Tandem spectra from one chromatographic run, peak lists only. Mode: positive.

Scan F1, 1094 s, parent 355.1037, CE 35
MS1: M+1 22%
m/z,Height
145.1630,36
163.0335,999
280.7197,40
310.0444,90
337.1841,88
346.2420,61

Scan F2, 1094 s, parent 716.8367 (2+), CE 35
m/z,Height
423.2017,194
440.2690,380
502.9412,178
554.3735,225
615.7234,201
635.5836,264
698.1329,191
699.2587,257
702.0453,437
727.9166,333
812.2231,273
816.6415,999
914.2592,293
953.4255,314

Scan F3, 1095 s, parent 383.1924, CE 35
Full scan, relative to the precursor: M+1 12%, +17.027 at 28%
m/z,Height
209.0386,64
211.0837,42
293.1406,78
314.0055,270
314.9854,999
317.1927,51
337.0933,49
347.3046,34
352.1335,33
365.2476,121
374.0816,162
375.0806,48

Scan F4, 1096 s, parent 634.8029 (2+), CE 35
m/z,Height
386.2098,168
397.2140,129
422.9966,79
481.2238,93
486.1656,227
503.8659,80
504.8254,82
536.0005,334
539.0473,107
574.4386,475
603.4405,98
616.3531,999
617.2161,502
1024.6719,77

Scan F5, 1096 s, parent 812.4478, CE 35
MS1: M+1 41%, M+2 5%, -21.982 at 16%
m/z,Height
572.4171,141
603.3378,51
632.3067,999
666.2176,59
667.1525,104
680.2408,157
681.0007,438
723.2274,59
724.0048,70
737.1469,783
737.9609,566
789.0998,257
794.2217,109
802.7111,66

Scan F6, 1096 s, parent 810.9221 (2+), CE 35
m/z,Height
666.0794,236
680.0375,886
680.8623,92
722.5551,221
727.6475,93
736.2786,999
736.9930,697
787.9786,278
793.3532,206
994.4128,73
1065.4778,108
1164.5151,239
1165.5088,158
1221.4567,102

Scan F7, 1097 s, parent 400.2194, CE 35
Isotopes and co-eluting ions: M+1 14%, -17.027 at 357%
m/z,Height
144.9508,197
175.1505,89
198.9912,110
224.2759,85
240.8188,129
250.8646,750
258.8941,596
294.3303,236
295.0124,833
301.0846,123
324.3962,999
331.3510,271
338.7195,152
350.9858,200

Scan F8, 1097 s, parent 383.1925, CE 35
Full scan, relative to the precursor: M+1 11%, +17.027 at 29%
m/z,Height
147.1500,33
165.1201,39
209.1210,91
211.1184,100
221.0948,36
314.0350,402
315.0548,999
317.2903,66
318.2065,61
337.0948,52
365.0985,100
373.9250,61

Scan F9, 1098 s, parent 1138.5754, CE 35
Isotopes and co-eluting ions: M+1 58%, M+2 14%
m/z,Height
574.4012,71
592.3915,103
634.2903,40
796.4048,47
916.3792,128
958.4459,720
976.4167,40
1078.4258,999
1120.4353,34

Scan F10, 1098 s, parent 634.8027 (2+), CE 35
m/z,Height
221.2336,51
255.2106,75
386.1931,53
397.1707,50
415.3148,68
473.2435,42
481.3223,61
535.3506,215
537.8254,42
574.2822,166
616.3942,999
617.5325,199
625.8411,49
763.9287,43

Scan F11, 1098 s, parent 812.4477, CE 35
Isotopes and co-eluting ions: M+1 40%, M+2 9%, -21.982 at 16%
m/z,Height
572.2899,72
632.4302,498
666.8195,112
667.6281,52
680.5535,367
681.3702,419
723.8259,197
729.0518,92
737.0768,600
737.9381,999
789.4734,247
794.2910,56
794.9224,129
803.1071,73

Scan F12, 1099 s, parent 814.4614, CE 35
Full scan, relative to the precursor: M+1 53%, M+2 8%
m/z,Height
273.2994,39
395.4327,39
412.3588,219
443.2756,38
454.3813,63
472.3459,300
574.3400,280
605.3156,66
634.3470,999
754.3757,48

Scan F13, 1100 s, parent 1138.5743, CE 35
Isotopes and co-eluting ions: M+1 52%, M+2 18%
m/z,Height
545.2749,34
574.4191,80
592.4712,104
652.4718,33
796.4791,71
916.4741,124
958.4125,356
976.4611,55
1078.4485,999

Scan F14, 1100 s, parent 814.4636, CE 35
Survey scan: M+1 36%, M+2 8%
m/z,Height
273.3133,51
395.3444,54
412.3199,284
443.2963,73
454.3525,77
472.3252,341
557.3643,32
574.3408,284
605.1111,71
634.3080,999
754.3664,57

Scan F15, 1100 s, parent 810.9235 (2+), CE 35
m/z,Height
666.0464,168
680.0681,540
680.9504,63
722.6251,138
727.7025,73
736.5562,999
737.4725,132
788.0975,195
793.0433,76
1065.4276,81
1164.5500,186
1165.5680,106
1221.4854,65
1222.5276,47

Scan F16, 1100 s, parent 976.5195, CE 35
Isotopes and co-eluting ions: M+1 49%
m/z,Height
435.1801,52
557.3506,110
574.3129,733
592.4504,50
605.3360,177
616.4380,185
634.3394,999
652.3248,35
754.4444,38
796.3473,46
916.3661,266

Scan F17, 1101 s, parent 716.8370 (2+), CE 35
m/z,Height
322.7213,205
356.1979,163
408.2548,175
440.3131,305
519.1561,260
536.5178,196
554.0384,221
583.4899,195
603.7772,184
698.1216,999
699.2361,495
844.3022,180
889.0333,544
920.6904,198

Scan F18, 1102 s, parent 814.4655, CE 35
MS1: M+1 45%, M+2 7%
m/z,Height
412.3955,65
472.4011,92
574.2679,282
605.2901,81
634.3421,999

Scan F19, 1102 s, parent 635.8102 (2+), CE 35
m/z,Height
207.1640,65
221.1808,99
225.1729,167
255.6162,86
369.1438,79
387.1832,217
397.1349,123
415.2891,65
473.1647,81
474.2211,88
575.4213,643
581.2743,131
617.3453,999
618.3314,399

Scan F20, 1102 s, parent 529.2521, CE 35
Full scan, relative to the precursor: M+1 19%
m/z,Height
311.2381,172
365.2914,558
367.0360,436
398.2104,259
430.3459,235
451.0173,191
455.4240,470
462.9307,277
471.8073,999
480.8470,199
489.7237,515
491.0126,322
511.3072,948
513.0845,422

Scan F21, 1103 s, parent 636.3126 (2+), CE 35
m/z,Height
226.1853,93
255.1630,150
257.2298,106
387.1218,208
388.2297,262
431.3499,126
474.0945,140
521.3627,200
545.6593,163
575.4332,136
576.3734,470
582.2377,219
617.9485,707
618.5504,999

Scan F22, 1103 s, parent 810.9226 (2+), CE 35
m/z,Height
665.8143,131
666.5196,100
680.0342,777
680.9045,87
722.6295,208
727.7216,89
736.2811,999
736.9641,865
788.0787,328
793.1009,121
1065.4214,119
1164.5129,242
1165.5646,176
1221.4377,123

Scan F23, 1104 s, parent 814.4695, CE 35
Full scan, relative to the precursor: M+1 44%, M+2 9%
m/z,Height
574.4291,243
605.2461,58
616.4589,35
634.3259,999

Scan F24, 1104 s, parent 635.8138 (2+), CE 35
m/z,Height
255.2247,44
256.2966,44
397.2946,31
574.6471,109
575.4069,829
606.2226,47
617.3441,999
618.3743,203

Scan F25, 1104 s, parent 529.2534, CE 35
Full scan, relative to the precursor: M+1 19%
m/z,Height
213.1687,241
273.3032,154
348.8600,288
369.9979,168
421.1765,538
424.3476,236
430.1676,228
431.0245,178
431.9163,598
435.0607,373
444.9056,658
463.2795,999
479.5519,586
511.0958,198

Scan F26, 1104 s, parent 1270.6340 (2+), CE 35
m/z,Height
1090.4297,999

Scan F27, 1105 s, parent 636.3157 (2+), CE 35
m/z,Height
256.3062,78
257.2231,72
387.2860,51
423.7444,32
424.3936,33
474.2562,45
475.3297,34
574.6478,56
575.5250,77
576.3904,418
607.0549,31
617.7484,159
618.4249,999
717.9299,46

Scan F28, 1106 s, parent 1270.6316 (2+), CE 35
m/z,Height
1072.5522,42
1090.4352,999

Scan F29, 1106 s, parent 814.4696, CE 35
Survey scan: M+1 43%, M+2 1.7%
m/z,Height
574.2983,229
605.1322,67
634.3621,999

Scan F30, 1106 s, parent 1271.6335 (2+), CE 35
m/z,Height
1090.4714,999
1091.4825,411

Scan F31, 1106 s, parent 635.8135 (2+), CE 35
m/z,Height
255.2719,37
256.3004,54
436.3143,44
482.4153,43
574.5753,89
575.4706,614
606.2056,63
617.3470,999
618.3931,240

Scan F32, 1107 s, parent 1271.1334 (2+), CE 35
m/z,Height
1090.4486,999

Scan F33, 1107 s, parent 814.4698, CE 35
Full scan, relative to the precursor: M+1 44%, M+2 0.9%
m/z,Height
574.3253,242
605.2264,74
616.4391,31
634.3873,999

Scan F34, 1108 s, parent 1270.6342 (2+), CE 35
m/z,Height
1090.4050,999

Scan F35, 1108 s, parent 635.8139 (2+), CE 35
m/z,Height
255.5007,37
256.2951,50
436.4487,36
437.2617,59
464.1599,47
465.1902,71
481.0707,45
482.1905,144
487.1412,64
545.2191,31
575.3714,396
600.3528,76
617.3620,999
618.3716,150

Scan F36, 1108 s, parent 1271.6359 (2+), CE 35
m/z,Height
1072.4585,37
1090.4736,999
1091.4761,728

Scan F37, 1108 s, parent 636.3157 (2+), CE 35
m/z,Height
324.2319,38
395.3804,56
431.4696,44
437.0941,35
465.0483,89
466.4213,134
481.7314,60
483.2729,124
487.2089,52
488.2096,39
536.9553,40
576.3250,148
617.6905,231
618.4197,999

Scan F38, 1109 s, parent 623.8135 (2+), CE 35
m/z,Height
255.3654,499
280.7913,369
346.8058,437
357.6889,105
379.4962,272
397.2511,247
404.2230,111
411.2933,999
429.3149,110
471.3321,121
527.1735,205
591.4427,174
605.2922,395
606.1387,254

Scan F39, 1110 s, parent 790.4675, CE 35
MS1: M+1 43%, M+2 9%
m/z,Height
491.4819,47
500.6793,60
658.2792,31
672.7408,66
717.3698,48
754.2579,40
772.3394,999
773.5891,41

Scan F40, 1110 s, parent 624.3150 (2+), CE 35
m/z,Height
189.1979,216
396.7525,150
413.3389,409
423.0930,440
444.7612,195
477.9835,317
543.0984,222
543.8511,135
558.0862,166
558.8617,999
606.3506,543
607.2574,326
754.5337,138
1210.4230,475

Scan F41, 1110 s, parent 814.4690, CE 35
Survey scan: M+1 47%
m/z,Height
574.3342,152
605.2463,67
634.3515,999
754.4066,31

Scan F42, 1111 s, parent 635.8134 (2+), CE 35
m/z,Height
324.0974,48
422.1274,69
423.2873,50
436.1910,62
437.1971,186
440.3115,41
464.2144,112
465.1678,220
481.2723,141
482.2271,325
487.1270,101
600.2359,187
617.2566,999
618.3000,96

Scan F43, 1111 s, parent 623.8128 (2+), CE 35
m/z,Height
195.4242,160
347.3922,159
372.4254,105
379.1835,423
411.2078,999
444.3168,126
462.2357,150
534.3458,230
543.7852,100
549.1062,492
595.1291,130
605.3928,128
715.1669,141
732.1827,158

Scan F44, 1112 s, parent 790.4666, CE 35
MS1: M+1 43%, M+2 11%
m/z,Height
754.4167,46
772.3846,999

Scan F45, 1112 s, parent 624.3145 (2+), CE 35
m/z,Height
189.3273,397
296.6055,209
383.1693,219
396.6999,628
432.0005,260
436.4362,269
462.2737,557
543.6980,225
558.7032,207
588.4786,397
592.5110,659
606.2259,999
607.3741,760
737.0224,190

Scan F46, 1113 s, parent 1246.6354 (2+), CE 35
m/z,Height
592.5864,50
610.3438,95
754.3705,30
772.3876,94
1210.4775,778
1227.9600,130
1228.5615,999

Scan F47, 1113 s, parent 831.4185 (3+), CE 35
m/z,Height
604.1716,119
633.1651,87
650.7037,149
651.5449,99
681.4998,59
704.4330,67
719.2584,58
741.9313,65
771.2483,108
777.3384,124
795.4784,117
813.4360,999
926.8578,59
1033.3516,62

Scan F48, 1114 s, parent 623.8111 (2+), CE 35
m/z,Height
189.0981,236
411.2919,670
412.4475,280
436.2914,151
443.2759,338
461.1621,932
462.0668,270
516.8057,143
569.4047,162
587.1249,226
591.3618,270
595.1830,134
605.3109,999
606.3343,376

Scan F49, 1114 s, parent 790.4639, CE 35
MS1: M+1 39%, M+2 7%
m/z,Height
754.4788,57
772.3635,999

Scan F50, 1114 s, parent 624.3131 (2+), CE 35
m/z,Height
189.1959,117
380.2123,316
381.4674,141
412.5302,231
413.2280,310
436.2687,349
461.5616,192
462.2360,305
514.7324,145
543.8812,188
588.3301,266
606.1859,840
607.3076,999
828.8980,122

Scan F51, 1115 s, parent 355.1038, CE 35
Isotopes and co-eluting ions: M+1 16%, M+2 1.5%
m/z,Height
145.0411,32
163.0540,999
193.0219,83

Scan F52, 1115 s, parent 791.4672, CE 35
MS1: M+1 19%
m/z,Height
755.3066,33
772.8501,124
773.5026,999

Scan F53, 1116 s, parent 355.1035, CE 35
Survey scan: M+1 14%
m/z,Height
145.0848,34
163.0150,999
179.1607,35
193.0233,85

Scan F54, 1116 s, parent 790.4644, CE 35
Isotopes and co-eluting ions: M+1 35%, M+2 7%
m/z,Height
772.3403,999
773.3141,73

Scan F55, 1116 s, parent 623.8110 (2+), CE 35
m/z,Height
322.3246,155
339.2910,100
411.1238,773
412.2466,401
436.0170,229
443.1519,353
445.5154,98
461.2473,721
543.2658,176
574.6957,221
587.2527,290
592.1444,116
605.2325,999
606.2260,459

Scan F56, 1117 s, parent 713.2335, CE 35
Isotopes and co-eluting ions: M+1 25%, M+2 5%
m/z,Height
238.0066,83
293.0130,120
294.3006,70
309.3192,96
359.2117,63
368.2300,54
474.1980,55
527.9540,70
531.6915,430
532.5140,999
533.4041,269
607.9700,49
693.8970,180
695.2720,467

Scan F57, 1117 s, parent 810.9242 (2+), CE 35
m/z,Height
666.0366,146
680.0450,502
680.9023,50
722.6180,114
727.6223,53
736.5611,999
737.4108,96
787.8150,85
788.4477,116
793.5391,60
1065.4039,78
1164.5111,157
1165.5048,77
1221.5608,77

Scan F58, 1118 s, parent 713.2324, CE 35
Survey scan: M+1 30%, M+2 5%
m/z,Height
293.0600,86
310.2758,93
380.0660,66
474.0535,119
475.1750,97
531.8261,601
532.4510,999
533.4061,248
551.2253,114
582.1414,172
598.1434,69
669.2031,220
694.3733,369
695.4666,342

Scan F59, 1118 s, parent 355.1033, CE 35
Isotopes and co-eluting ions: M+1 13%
m/z,Height
145.1253,37
163.0574,999
179.1797,125
193.0733,46
221.1152,57
309.9914,35
319.0815,31
337.1637,53

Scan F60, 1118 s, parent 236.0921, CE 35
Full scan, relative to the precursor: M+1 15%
m/z,Height
86.1126,999
87.1567,397
166.1923,32

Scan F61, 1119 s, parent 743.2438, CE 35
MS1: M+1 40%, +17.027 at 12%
m/z,Height
560.5757,143
561.4611,164
562.4875,402
563.5876,66
578.3285,128
579.4398,357
580.4468,999
581.5735,170
606.8282,36
655.7984,35
662.4490,47
707.3618,35
713.3333,46
724.4006,36

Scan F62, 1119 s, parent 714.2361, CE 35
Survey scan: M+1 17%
m/z,Height
388.9791,226
520.6655,299
526.8256,315
533.2753,400
572.0579,312
618.4210,245
642.0502,458
661.4462,329
670.3754,672
681.8000,258
695.2683,497
696.3906,999
697.1279,222
705.3214,194

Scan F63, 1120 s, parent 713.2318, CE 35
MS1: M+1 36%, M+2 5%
m/z,Height
223.1694,152
293.3429,284
294.1993,128
473.5236,159
474.3407,126
531.3184,320
532.4870,640
533.4518,255
628.3752,144
669.1412,619
672.2767,123
681.4602,155
694.4232,551
695.2385,999

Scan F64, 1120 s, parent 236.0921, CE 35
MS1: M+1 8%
m/z,Height
87.1234,999
166.1126,101

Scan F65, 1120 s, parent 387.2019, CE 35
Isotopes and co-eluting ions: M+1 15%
m/z,Height
149.0884,132
165.0795,62
189.1319,75
202.9511,52
207.1504,999
225.0801,494
248.2849,102
299.0232,93
330.0607,64
342.6918,68
351.3105,156
368.3680,142
369.0755,398
378.1103,85

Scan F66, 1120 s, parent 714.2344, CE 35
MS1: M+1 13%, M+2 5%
m/z,Height
294.1586,173
528.2789,207
533.4036,381
550.2337,224
593.9724,230
609.4221,409
616.5558,190
633.1968,200
647.9490,258
667.2756,368
670.0898,302
678.4971,194
695.9352,999
702.6790,232

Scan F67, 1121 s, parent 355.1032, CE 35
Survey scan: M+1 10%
m/z,Height
104.9731,78
145.0871,107
163.1296,999
179.0554,429
215.2165,74
219.0300,144
221.2104,118
235.1318,123
263.2831,65
283.2548,106
310.0645,380
311.2597,62
319.2402,113
336.9907,402

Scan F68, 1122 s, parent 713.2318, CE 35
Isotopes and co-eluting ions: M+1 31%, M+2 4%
m/z,Height
223.2248,233
293.2758,686
294.2887,390
295.1576,338
310.3086,180
464.2593,135
530.1249,136
531.8019,356
532.4716,456
533.5030,999
548.2556,296
584.2854,538
668.4621,155
695.2072,528

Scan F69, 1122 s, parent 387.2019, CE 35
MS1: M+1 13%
m/z,Height
163.0273,57
165.1871,104
189.1724,122
207.1420,999
224.9036,374
298.9962,404
308.9387,179
342.1871,47
343.0940,103
351.1714,113
359.2433,47
367.6910,49
369.2393,294
370.2414,105

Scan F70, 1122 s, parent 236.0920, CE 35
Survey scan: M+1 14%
m/z,Height
86.0690,999
87.0964,494
166.0987,58

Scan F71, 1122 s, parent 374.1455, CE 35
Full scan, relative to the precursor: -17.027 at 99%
m/z,Height
163.9838,77
177.1387,56
195.2093,365
212.1621,999
242.9285,160
297.2229,44
320.2197,48
328.1455,51
338.2485,81
347.2511,36
355.3798,102
356.2036,501
356.9230,91
365.8446,382

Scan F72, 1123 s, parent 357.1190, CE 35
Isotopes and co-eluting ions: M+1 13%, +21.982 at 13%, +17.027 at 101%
m/z,Height
129.0265,120
163.0774,561
164.0746,249
165.0882,604
175.8152,175
266.1658,990
266.7921,701
276.3080,382
282.3357,181
312.0676,999
321.3462,170
339.1527,830
340.2028,219
348.1917,313

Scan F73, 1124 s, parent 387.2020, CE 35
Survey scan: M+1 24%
m/z,Height
145.1556,99
207.0314,524
216.2109,86
224.8848,337
299.0847,643
309.0683,580
310.2058,129
326.3652,87
329.2583,213
351.2393,177
359.2039,128
360.1464,127
369.1561,999
370.1258,152

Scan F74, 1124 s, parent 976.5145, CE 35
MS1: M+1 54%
m/z,Height
574.4028,103
592.3927,64
754.4057,118
916.4008,999
958.4153,31

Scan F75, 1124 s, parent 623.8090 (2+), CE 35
m/z,Height
189.1728,156
376.0621,72
411.1930,223
436.2442,95
442.9129,78
462.2012,104
514.9273,81
533.9853,100
543.0244,442
586.8310,79
587.9844,69
591.1354,72
605.2682,174
606.2924,999

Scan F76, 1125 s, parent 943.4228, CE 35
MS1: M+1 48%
m/z,Height
695.4700,295
857.3906,65
899.3748,999

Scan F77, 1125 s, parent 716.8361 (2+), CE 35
m/z,Height
226.3049,165
325.0709,89
410.1387,58
435.8187,45
436.4250,105
444.4255,144
453.0886,111
490.2513,214
524.4454,82
534.4783,139
552.2352,999
603.5176,63
839.8271,64
912.4060,71

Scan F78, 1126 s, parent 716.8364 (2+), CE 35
m/z,Height
226.1845,171
325.2625,142
408.1478,43
410.4425,41
436.1844,157
439.3751,44
444.5578,38
453.1505,106
490.2415,365
524.2552,118
534.3550,269
552.2233,999
604.4017,43
699.3174,72

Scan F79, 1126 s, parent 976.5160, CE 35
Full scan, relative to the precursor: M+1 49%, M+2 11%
m/z,Height
574.4349,96
592.4301,72
754.3947,110
916.3947,999

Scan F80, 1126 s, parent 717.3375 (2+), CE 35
m/z,Height
226.2889,132
325.2046,94
340.2284,37
436.2371,105
439.3602,57
452.7612,42
453.4360,68
472.0927,36
490.2361,268
524.2691,80
534.4400,140
552.3010,999
699.2885,141

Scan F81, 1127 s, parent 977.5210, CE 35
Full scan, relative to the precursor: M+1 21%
m/z,Height
574.4290,123
575.4088,75
592.3957,75
593.4729,49
634.3707,33
754.4217,115
755.5063,92
916.4623,999
917.4518,939

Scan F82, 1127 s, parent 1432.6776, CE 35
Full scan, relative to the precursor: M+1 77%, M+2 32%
m/z,Height
754.4752,70
916.4945,47
1030.4719,75
1048.4706,85
1210.4091,122
1270.5865,50
1372.0305,165
1372.6362,999
1414.6664,43

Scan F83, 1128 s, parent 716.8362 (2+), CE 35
m/z,Height
226.2177,174
325.2123,125
340.2888,61
435.2216,56
436.2356,136
439.3597,62
453.2001,118
490.3375,273
524.3426,117
534.2154,213
552.3231,999
586.2197,32
604.4210,60
699.3575,67

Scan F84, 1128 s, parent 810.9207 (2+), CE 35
m/z,Height
666.0176,290
680.0400,890
681.0134,106
722.3433,121
723.1490,106
736.3484,999
736.9642,954
787.8112,202
788.5073,184
793.1823,132
1065.4651,142
1164.4963,294
1165.4946,168
1221.5022,154

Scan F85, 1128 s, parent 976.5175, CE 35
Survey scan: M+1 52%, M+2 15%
m/z,Height
574.4180,93
592.4373,71
754.3970,151
814.4421,70
916.3500,999

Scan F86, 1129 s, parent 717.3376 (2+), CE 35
m/z,Height
226.1178,164
325.1797,68
340.1117,31
436.2812,175
439.2192,49
453.2010,67
490.3244,206
524.2004,52
534.3734,181
552.3161,999
604.4132,54
699.1190,83

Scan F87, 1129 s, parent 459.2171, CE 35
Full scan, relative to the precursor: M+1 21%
m/z,Height
320.2217,999

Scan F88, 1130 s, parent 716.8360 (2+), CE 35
m/z,Height
226.0932,184
325.2363,122
340.1960,68
435.4888,71
436.2721,266
439.3118,67
453.1840,124
490.3386,322
524.2900,84
534.3226,235
552.3115,999
676.7061,41
699.2935,68
703.4141,39

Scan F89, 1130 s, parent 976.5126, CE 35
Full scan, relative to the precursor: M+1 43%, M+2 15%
m/z,Height
574.3208,123
592.4269,97
634.3995,82
754.3799,440
814.3924,415
916.3697,999

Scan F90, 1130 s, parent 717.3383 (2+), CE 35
m/z,Height
226.1841,159
325.1918,102
340.3223,36
436.3787,174
439.2874,56
453.1290,144
490.4004,216
524.2333,76
534.2911,233
552.3739,999
586.2447,45
604.2580,48
699.0977,112

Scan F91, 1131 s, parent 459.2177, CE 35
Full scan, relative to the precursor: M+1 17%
m/z,Height
320.1950,999
441.0990,33

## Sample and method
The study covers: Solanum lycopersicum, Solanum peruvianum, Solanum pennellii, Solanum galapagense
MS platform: LTQ-FT (Thermo Fisher Scientific)
This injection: cultivar: LA1408; organism: Solanum galapagense; tissue: fruit
Project: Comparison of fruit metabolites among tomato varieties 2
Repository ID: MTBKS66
